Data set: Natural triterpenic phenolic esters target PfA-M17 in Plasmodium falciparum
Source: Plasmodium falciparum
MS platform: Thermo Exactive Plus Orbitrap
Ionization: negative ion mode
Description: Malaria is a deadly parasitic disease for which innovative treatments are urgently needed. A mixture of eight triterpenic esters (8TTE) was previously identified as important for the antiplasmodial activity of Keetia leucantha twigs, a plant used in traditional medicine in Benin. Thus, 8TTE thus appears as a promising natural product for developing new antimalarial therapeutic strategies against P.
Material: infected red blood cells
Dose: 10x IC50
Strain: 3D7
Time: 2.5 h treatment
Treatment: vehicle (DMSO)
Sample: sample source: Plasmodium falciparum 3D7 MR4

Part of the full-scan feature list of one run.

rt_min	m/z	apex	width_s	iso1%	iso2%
13.30	376.042	5.9e5	6	13	-
13.31	143.071	3.7e6	10	8	-
13.31	229.199	3.4e6	14	7	-
13.31	290.214	2.7e6	13	14	5
13.31	261.134	2.1e6	27	-	-
13.31	187.097	1.1e6	6	9	-
13.31	158.118	1.1e6	27	-	-
13.31	276.198	9.8e5	26	15	-
13.31	387.322	6.2e5	12	21	-
13.31	310.199	4.9e5	12	-	-
13.32	129.019	4.1e6	6	5	-
13.32	197.079	1.8e6	23	9	-
13.32	304.176	1.8e6	25	16	-
13.32	172.097	1.6e6	29	-	-
13.32	200.165	1.2e6	29	-	-
13.32	263.149	9.3e5	26	-	-
13.32	154.087	7.5e5	23	9	-
13.32	289.217	5.7e5	12	-	-
13.32	141.055	5.1e5	4	-	-
13.33	156.102	9.8e5	28	-	-
13.34	230.066	8.3e5	5	11	-
13.34	401.337	4.8e5	16	-	-
13.34	175.024	4.4e5	6	-	-
13.35	332.207	8.1e5	22	-	-
13.35	191.087	4.8e5	3	-	-
13.36	145.050	1.9e6	8	7	-
13.36	280.131	1.2e6	18	13	32
13.36	316.150	8.9e5	6	15	-
13.36	364.081	8.0e5	5	14	-
13.36	149.062	5.7e5	27	-	-
13.37	228.051	8.1e5	5	-	-
13.37	219.087	7.1e5	26	-	-
13.38	218.139	3.3e6	16	-	-
13.39	190.054	2.5e6	2	6	-
13.39	275.088	1.5e6	6	12	-
13.39	373.172	8.0e5	6	15	-
13.40	244.155	3.4e6	16	13	-
13.40	242.212	3.2e6	16	16	-
13.40	244.191	1.9e6	25	15	-
13.40	205.035	4.4e5	6	-	-
13.41	473.134	8.0e5	6	20	-
13.41	273.095	4.9e5	8	14	-
13.41	304.229	4.8e5	17	15	-
13.42	190.054	3.3e6	3	4	4
13.45	265.082	1.9e6	5	14	-
13.45	147.029	5.2e5	8	-	-
13.46	218.139	3.3e6	3	-	-
13.46	260.150	1.1e6	27	-	-
13.46	336.050	6.7e5	5	10	-
13.47	341.244	5.3e5	32	-	-
13.47	510.096	4.3e5	5	16	-
13.48	382.100	1.8e6	5	15	-
13.49	268.191	5.8e5	21	21	-
13.50	209.058	5.4e5	25	-	-
13.52	230.175	4.2e6	20	13	-
13.52	274.165	2.3e6	27	14	-
13.52	217.107	1.3e6	34	-	-
13.52	268.131	9.4e5	10	13	31
13.52	141.055	7.8e5	5	-	-
13.52	302.196	7.3e5	25	-	-
13.52	129.055	7.2e5	11	-	-
13.52	335.210	6.5e5	13	-	-
13.52	272.222	4.8e5	14	-	-
13.53	149.009	5.9e5	5	-	-
13.54	402.010	4.6e6	5	10	2
13.54	288.181	7.9e5	30	-	-
13.54	387.286	4.5e5	19	-	-
13.54	292.176	4.4e5	15	-	-
13.55	417.162	1.1e6	5	20	-
13.55	643.115	4.9e5	6	23	12
13.55	216.051	1.2e6	5	8	-
13.55	141.055	9.3e5	4	8	-
13.55	245.077	8.3e5	5	10	-
13.55	286.165	4.7e5	15	17	-
13.55	321.054	4.3e5	6	-	-
13.56	386.033	1.2e6	5	13	10
13.56	299.233	8.1e5	13	17	-
13.57	359.254	1.3e6	18	-	-
13.57	205.035	8.3e5	13	-	-
13.57	233.158	8.1e5	14	7	-
13.57	429.019	4.9e5	6	-	-
13.57	155.071	4.7e5	27	-	-
13.58	143.071	4.0e6	8	8	-
13.59	587.028	6.6e5	5	20	-
13.60	115.003	2.7e6	5	5	-
13.62	217.015	1.1e6	5	5	-
13.62	111.008	1.0e6	6	7	-
13.62	399.009	1.0e6	5	11	-
13.63	905.041	6.3e5	3	29	-
13.64	376.081	3.3e6	4	24	4
13.64	368.998	3.1e6	4	8	3
13.64	678.983	5.8e5	3	-	-
13.65	751.038	4.3e5	2	-	-
13.66	741.010	3.4e6	3	19	8
13.66	377.012	1.2e6	5	12	-
13.66	308.977	1.2e6	5	-	-
13.66	302.533	1.1e6	6	23	-
13.66	366.983	8.5e5	3	-	-
13.66	524.980	7.3e5	3	-	-
13.66	168.990	6.2e5	5	-	-
13.66	191.023	5.3e5	10	17	-
13.67	176.960	3.1e6	2	-	-
13.67	782.036	1.2e6	4	21	-
13.67	290.967	1.0e6	5	-	-
13.67	544.962	7.0e5	5	-	-
13.67	138.970	6.3e5	4	-	-
13.67	916.973	5.7e5	4	23	-
13.67	552.045	5.5e5	4	-	-
13.68	690.915	2.0e6	4	12	-
13.68	143.071	8.9e5	4	-	-
13.68	466.930	4.9e5	6	-	-
13.69	536.912	4.4e6	5	7	5
13.69	484.941	5.5e5	4	-	-
13.69	866.878	5.3e5	3	-	-
13.70	202.035	1.8e6	2	-	-
13.70	712.876	9.2e5	5	9	-
13.71	264.951	6.2e5	8	-	-
13.71	210.981	5.6e5	6	-	-
13.71	714.826	5.3e5	5	-	-
13.72	374.878	2.4e6	7	-	-
13.72	739.391	1.1e6	8	-	-
13.72	161.081	8.4e5	4	-	-
13.72	855.404	6.7e5	7	-	-
13.72	450.881	4.8e5	6	-	-
13.73	626.844	8.9e5	6	-	-
13.73	550.841	8.7e5	7	-	-
13.73	703.349	7.8e5	7	13	-
13.73	791.330	7.5e5	6	91	-
13.73	726.805	6.4e5	7	-	-
13.73	579.795	5.5e5	16	-	-
13.74	127.584	2.2e6	9	-	-
13.74	200.952	1.8e6	5	-	-
13.74	827.373	1.4e6	6	-	-
13.74	966.791	1.3e6	6	19	-
13.74	186.935	1.2e6	6	-	-
13.74	915.355	1.1e6	6	-	-
13.74	324.050	1.0e6	5	-	-
13.74	538.862	8.4e5	6	-	-
13.74	201.412	7.1e5	17	-	-
13.74	651.410	7.1e5	7	-	-
13.74	534.869	6.4e5	9	-	-
13.74	879.312	5.0e5	5	136	-
13.74	614.865	3.9e6	7	8	-
13.74	943.386	8.0e5	7	11	-
13.74	174.627	7.7e5	6	-	-
13.74	224.023	6.3e5	6	-	-
13.75	174.939	1.5e6	2	-	-
13.75	131.071	1.5e6	9	8	-
13.75	174.893	1.2e6	6	-	-
13.75	175.020	1.0e6	9	-	-
13.75	526.908	5.7e5	5	-	-
13.75	174.966	5.5e5	7	-	-
13.75	357.909	4.9e5	9	-	-
13.75	553.339	4.8e5	11	-	-
13.75	248.023	4.6e5	6	-	-
13.76	174.931	7.8e5	11	-	-
13.76	189.076	6.8e5	6	-	-
13.77	358.905	1.8e6	9	-	-
13.77	450.980	1.1e6	5	11	-
13.77	302.044	9.1e5	6	13	-
13.77	174.963	8.6e5	6	-	-
13.77	174.943	8.0e5	10	-	-
13.78	898.420	1.3e6	5	-	-
13.78	986.401	8.2e5	5	21	-
13.78	478.008	4.9e5	5	-	-
13.79	918.030	2.1e6	6	25	7
13.79	810.438	1.2e6	5	12	-
13.79	270.128	5.7e5	9	-	-
13.79	810.940	4.5e5	6	-	-
13.80	742.067	3.4e6	6	23	7
13.80	268.131	1.6e6	8	-	-
13.80	161.081	7.9e5	7	-	-
13.80	174.980	5.6e5	7	-	-
13.80	465.357	5.1e5	11	-	-
13.80	223.986	4.8e5	7	-	-
13.81	174.940	1.1e6	3	-	-
13.81	209.058	6.3e5	10	-	-
13.81	136.076	5.6e5	5	-	-
13.82	228.196	1.6e6	2	-	-
13.82	174.973	1.1e6	3	-	-
13.82	175.019	8.5e5	4	-	-
13.82	196.938	7.6e5	12	-	-
13.82	214.035	4.4e5	5	-	-
13.83	403.831	1.6e6	30	-	-
13.83	168.990	1.2e6	2	-	-
13.83	320.977	1.0e6	5	-	-
13.83	496.941	6.7e5	5	-	-
13.83	259.056	6.3e5	5	-	-
13.83	133.014	5.3e5	25	-	-
13.83	204.998	5.0e5	6	-	-
13.83	174.627	4.7e5	3	-	-
13.83	154.998	4.3e5	2	-	-
13.84	588.073	4.4e5	5	18	-
13.85	111.008	2.0e6	3	-	-
13.86	168.990	2.6e6	2	3	-
13.86	344.954	9.3e5	5	-	-
13.87	289.067	1.6e6	6	11	-
13.87	166.975	1.3e6	6	-	-
13.88	228.196	1.8e6	6	-	-
13.88	154.998	1.5e6	6	7	11
